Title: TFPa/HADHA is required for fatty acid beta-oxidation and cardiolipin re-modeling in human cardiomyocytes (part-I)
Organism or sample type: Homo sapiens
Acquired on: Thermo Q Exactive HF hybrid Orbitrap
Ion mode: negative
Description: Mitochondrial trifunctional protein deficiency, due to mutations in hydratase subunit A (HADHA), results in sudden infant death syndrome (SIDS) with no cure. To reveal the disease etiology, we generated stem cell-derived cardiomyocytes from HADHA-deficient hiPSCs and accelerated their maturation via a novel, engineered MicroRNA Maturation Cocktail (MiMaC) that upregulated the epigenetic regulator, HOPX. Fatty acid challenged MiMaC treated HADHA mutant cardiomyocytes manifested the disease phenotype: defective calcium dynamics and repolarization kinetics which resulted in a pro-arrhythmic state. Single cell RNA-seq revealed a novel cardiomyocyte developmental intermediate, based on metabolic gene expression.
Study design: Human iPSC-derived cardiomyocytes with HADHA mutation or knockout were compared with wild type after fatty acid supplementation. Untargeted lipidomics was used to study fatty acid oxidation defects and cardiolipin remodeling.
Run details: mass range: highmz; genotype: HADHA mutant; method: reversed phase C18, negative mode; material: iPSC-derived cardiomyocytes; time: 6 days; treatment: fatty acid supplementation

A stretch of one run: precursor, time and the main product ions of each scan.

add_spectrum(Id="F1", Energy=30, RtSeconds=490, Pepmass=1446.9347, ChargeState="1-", mz_values=np.array([93.860, 152.994, 279.233, 304.259, 481.564, 794.243, 1282.858]), intensity_values=np.array([23, 23, 84, 100, 27, 23, 35]))

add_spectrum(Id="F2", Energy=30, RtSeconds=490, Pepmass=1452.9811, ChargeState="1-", mz_values=np.array([78.958, 111.027, 152.995, 195.018, 211.168, 279.233, 280.236, 281.239, 304.231, 304.270, 1452.966]), intensity_values=np.array([46, 12, 28, 12, 13, 89, 100, 48, 45, 21, 14]))

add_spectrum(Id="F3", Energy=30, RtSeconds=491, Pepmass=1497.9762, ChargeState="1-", mz_values=np.array([78.958, 79.972, 92.056, 152.995, 167.058, 215.041, 253.839, 279.235, 304.248, 1140.736]), intensity_values=np.array([34, 20, 23, 30, 18, 24, 19, 46, 100, 26]))

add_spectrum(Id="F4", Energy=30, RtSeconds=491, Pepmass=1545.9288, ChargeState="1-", mz_values=np.array([81.303, 87.562, 115.079, 181.444, 279.232, 288.921, 289.992, 304.247, 339.824, 436.990, 711.500]), intensity_values=np.array([18, 18, 19, 19, 25, 39, 19, 100, 24, 35, 24]))

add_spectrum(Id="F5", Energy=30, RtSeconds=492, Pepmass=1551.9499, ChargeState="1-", mz_values=np.array([110.251, 111.967, 130.759, 133.295, 279.232, 279.597, 304.235, 479.388, 509.091, 522.757, 712.783]), intensity_values=np.array([15, 18, 15, 15, 100, 17, 56, 17, 17, 16, 30]))

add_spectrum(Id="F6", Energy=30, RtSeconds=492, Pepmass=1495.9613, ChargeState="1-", mz_values=np.array([152.995, 225.224, 279.233, 304.263, 305.248, 469.279, 634.882, 711.534]), intensity_values=np.array([29, 6, 100, 26, 14, 9, 7, 10]))

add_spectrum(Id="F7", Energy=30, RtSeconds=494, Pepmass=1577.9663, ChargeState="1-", mz_values=np.array([77.511, 82.501, 83.523, 84.699, 87.380, 138.112, 279.233, 304.245, 583.467]), intensity_values=np.array([20, 19, 22, 20, 21, 22, 52, 100, 24]))

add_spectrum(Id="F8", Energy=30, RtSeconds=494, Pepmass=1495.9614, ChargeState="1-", mz_values=np.array([78.958, 152.995, 254.944, 279.233, 304.243, 305.248, 415.226, 712.703, 853.438, 879.460, 1495.968]), intensity_values=np.array([10, 26, 3, 100, 7, 25, 9, 3, 7, 7, 12]))

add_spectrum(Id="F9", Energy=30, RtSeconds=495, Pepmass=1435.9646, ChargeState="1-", mz_values=np.array([78.958, 93.024, 152.995, 267.233, 279.233, 304.225, 304.261, 711.466, 1279.593]), intensity_values=np.array([17, 8, 38, 14, 100, 11, 46, 11, 13]))

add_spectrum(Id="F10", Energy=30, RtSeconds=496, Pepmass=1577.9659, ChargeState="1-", mz_values=np.array([84.726, 97.370, 110.211, 112.355, 152.995, 168.929, 244.808, 279.234, 304.245, 729.727]), intensity_values=np.array([17, 19, 16, 16, 25, 19, 17, 38, 100, 20]))

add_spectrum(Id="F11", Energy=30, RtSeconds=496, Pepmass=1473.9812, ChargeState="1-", mz_values=np.array([78.958, 96.968, 152.995, 279.233, 305.249, 415.225, 433.235, 441.242, 695.467, 721.483, 1473.988]), intensity_values=np.array([28, 3, 38, 100, 22, 15, 5, 3, 11, 9, 6]))

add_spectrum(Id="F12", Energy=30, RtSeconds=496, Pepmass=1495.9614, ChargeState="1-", mz_values=np.array([78.958, 152.995, 254.945, 279.233, 279.269, 304.257, 305.249, 415.226, 853.437, 879.455, 1495.957]), intensity_values=np.array([11, 21, 3, 100, 2, 7, 21, 9, 3, 6, 11]))

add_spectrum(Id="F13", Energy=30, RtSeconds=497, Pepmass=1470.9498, mz_values=np.array([118.976, 133.871, 152.995, 165.039, 279.233, 280.236, 304.246, 506.929, 706.885, 712.757, 853.423, 1470.941]), intensity_values=np.array([8, 8, 15, 10, 100, 41, 48, 10, 7, 10, 8, 12]))

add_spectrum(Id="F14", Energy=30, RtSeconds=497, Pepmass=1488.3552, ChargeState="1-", mz_values=np.array([154.071, 304.232, 711.531, 1404.428]), intensity_values=np.array([29, 100, 49, 33]))

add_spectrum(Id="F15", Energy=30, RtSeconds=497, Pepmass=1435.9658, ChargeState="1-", mz_values=np.array([78.958, 128.901, 152.995, 267.232, 279.233, 304.252, 403.227, 415.226, 421.242, 421.306, 433.238, 683.468, 695.473, 711.529]), intensity_values=np.array([32, 4, 45, 30, 100, 16, 5, 17, 5, 4, 5, 6, 17, 7]))

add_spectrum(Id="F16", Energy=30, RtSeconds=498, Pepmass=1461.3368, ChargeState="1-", mz_values=np.array([91.129, 304.230, 304.269, 306.982, 324.834, 640.342, 701.778, 711.513, 719.550]), intensity_values=np.array([53, 100, 94, 53, 51, 48, 58, 61, 63]))

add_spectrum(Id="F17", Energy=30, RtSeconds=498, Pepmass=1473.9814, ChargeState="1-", mz_values=np.array([78.958, 96.968, 152.995, 279.207, 279.233, 304.236, 305.249, 415.225, 433.234, 695.469, 721.482, 1473.983]), intensity_values=np.array([26, 2, 38, 2, 100, 4, 22, 21, 6, 10, 9, 7]))

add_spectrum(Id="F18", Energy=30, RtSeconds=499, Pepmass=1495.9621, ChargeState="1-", mz_values=np.array([78.958, 152.994, 279.233, 304.231, 305.250, 415.227, 617.141, 853.430, 1495.955]), intensity_values=np.array([11, 24, 100, 12, 19, 7, 3, 4, 15]))

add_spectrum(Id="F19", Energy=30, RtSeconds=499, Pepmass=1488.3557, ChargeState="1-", mz_values=np.array([75.977, 111.968, 143.849, 205.203, 304.265, 711.533, 888.556, 1043.017, 1286.021]), intensity_values=np.array([34, 39, 41, 35, 100, 53, 37, 47, 39]))

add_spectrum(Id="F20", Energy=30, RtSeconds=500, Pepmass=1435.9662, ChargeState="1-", mz_values=np.array([73.890, 78.958, 152.995, 267.234, 279.233, 304.251, 327.222, 351.086, 415.224, 585.171, 711.503, 967.765]), intensity_values=np.array([9, 38, 16, 17, 100, 45, 10, 10, 12, 9, 11, 11]))

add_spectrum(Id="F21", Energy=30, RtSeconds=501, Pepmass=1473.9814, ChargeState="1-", mz_values=np.array([78.958, 96.968, 152.995, 197.837, 210.151, 253.218, 279.233, 279.264, 281.249, 301.868, 304.240, 305.249, 415.225, 433.236, 488.673, 721.482, 883.923, 1473.970]), intensity_values=np.array([34, 3, 39, 3, 2, 3, 100, 5, 11, 2, 13, 11, 11, 3, 3, 4, 3, 4]))

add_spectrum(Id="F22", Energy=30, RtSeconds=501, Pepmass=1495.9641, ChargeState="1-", mz_values=np.array([109.084, 114.054, 152.995, 215.205, 276.727, 279.233, 281.249, 304.251, 404.186, 454.670, 709.000, 711.531, 938.210, 1460.541]), intensity_values=np.array([7, 9, 28, 8, 8, 100, 12, 33, 7, 7, 8, 9, 10, 9]))

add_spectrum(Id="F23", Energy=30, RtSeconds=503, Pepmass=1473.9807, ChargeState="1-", mz_values=np.array([70.090, 78.958, 152.995, 279.233, 280.237, 281.247, 304.237, 415.226, 433.237, 697.476, 702.810, 721.472, 874.093, 1053.703]), intensity_values=np.array([6, 57, 53, 100, 44, 21, 26, 21, 6, 7, 6, 5, 5, 6]))

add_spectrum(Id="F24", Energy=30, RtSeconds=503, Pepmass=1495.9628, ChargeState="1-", mz_values=np.array([104.869, 152.995, 185.887, 254.943, 279.233, 281.248, 303.237, 304.229, 342.739, 473.226, 817.073, 1051.971, 1495.949]), intensity_values=np.array([8, 10, 8, 10, 100, 13, 9, 22, 8, 8, 8, 9, 14]))

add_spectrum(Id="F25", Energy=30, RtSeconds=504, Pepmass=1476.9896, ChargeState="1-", mz_values=np.array([78.958, 152.996, 279.233, 280.236, 304.239, 585.643, 645.468, 663.594, 1149.536]), intensity_values=np.array([52, 69, 100, 74, 71, 14, 15, 14, 17]))

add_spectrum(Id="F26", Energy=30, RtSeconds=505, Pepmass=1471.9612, mz_values=np.array([77.935, 78.958, 123.093, 152.995, 179.183, 279.233, 281.248, 304.253, 415.224, 568.478, 713.203, 782.805, 866.265, 1471.968]), intensity_values=np.array([4, 7, 4, 25, 4, 100, 25, 22, 7, 4, 8, 4, 4, 6]))

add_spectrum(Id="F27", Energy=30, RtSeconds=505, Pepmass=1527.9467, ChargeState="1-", mz_values=np.array([85.229, 85.604, 99.489, 100.687, 101.308, 167.525, 191.124, 205.746, 279.234, 304.247, 423.394, 711.540]), intensity_values=np.array([20, 21, 20, 21, 20, 20, 22, 20, 23, 100, 19, 35]))

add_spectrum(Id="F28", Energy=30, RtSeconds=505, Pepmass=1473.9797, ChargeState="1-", mz_values=np.array([78.958, 96.969, 152.995, 279.233, 280.236, 281.248, 303.235, 304.253, 415.226, 433.238, 697.483, 712.161, 719.469, 1473.964]), intensity_values=np.array([34, 3, 45, 100, 7, 28, 9, 7, 14, 5, 7, 2, 6, 8]))

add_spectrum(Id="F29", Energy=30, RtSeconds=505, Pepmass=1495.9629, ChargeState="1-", mz_values=np.array([201.998, 279.233, 281.247, 304.235, 346.793, 566.054, 1293.752]), intensity_values=np.array([14, 100, 16, 69, 17, 15, 17]))

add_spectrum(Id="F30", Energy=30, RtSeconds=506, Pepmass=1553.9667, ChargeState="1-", mz_values=np.array([88.387, 117.111, 279.233, 304.227, 304.266, 411.509, 632.797, 647.750]), intensity_values=np.array([18, 18, 100, 43, 48, 19, 21, 19]))
